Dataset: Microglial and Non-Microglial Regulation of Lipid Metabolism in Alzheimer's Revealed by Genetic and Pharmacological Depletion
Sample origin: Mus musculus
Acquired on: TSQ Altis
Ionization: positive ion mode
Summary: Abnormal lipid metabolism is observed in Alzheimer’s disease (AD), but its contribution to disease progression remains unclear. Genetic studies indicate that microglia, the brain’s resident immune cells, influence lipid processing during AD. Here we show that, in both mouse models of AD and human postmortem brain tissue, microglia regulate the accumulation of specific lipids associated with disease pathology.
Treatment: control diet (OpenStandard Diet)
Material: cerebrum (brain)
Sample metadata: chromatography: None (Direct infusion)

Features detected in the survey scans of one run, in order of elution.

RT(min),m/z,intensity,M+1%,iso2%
0.62,539.0,2.2e4,-,-
0.63,958.7,5.6e4,-,-
0.63,503.3,5.0e4,-,-
0.63,919.4,4.9e4,-,-
0.63,507.3,4.6e4,-,-
0.63,534.3,4.4e4,-,-
0.63,843.8,4.3e4,-,-
0.63,915.6,3.8e4,62,-
0.63,721.8,3.7e4,-,-
0.63,719.9,3.3e4,-,-
0.63,587.3,2.4e4,-,-
0.63,573.9,1.9e4,-,-
0.63,503.8,1.7e4,-,-
0.65,593.9,5.6e4,-,-
0.65,832.4,5.6e4,-,-
0.65,900.6,5.2e4,-,-
0.65,635.5,5.1e4,-,-
0.65,900.0,5.0e4,-,-
0.65,997.4,5.0e4,68,-
0.65,897.7,4.3e4,-,-
0.65,691.4,4.0e4,-,-
0.65,970.3,3.9e4,-,-
0.65,624.5,3.6e4,-,-
0.65,873.9,3.3e4,-,-
0.65,620.9,3.3e4,-,-
0.65,703.9,3.1e4,-,-
0.65,994.1,2.5e4,-,-
0.67,888.3,5.5e4,-,-
0.67,731.2,5.2e4,-,-
0.67,859.1,5.1e4,-,-
0.67,887.7,5.0e4,-,-
0.67,902.5,5.0e4,-,-
0.67,841.8,4.9e4,-,-
0.67,785.8,4.9e4,-,-
0.67,579.4,4.4e4,-,-
0.67,663.7,4.4e4,-,-
0.67,897.2,4.3e4,-,-
0.67,673.9,3.9e4,-,-
0.67,871.4,3.8e4,-,-
0.67,578.5,3.7e4,-,-
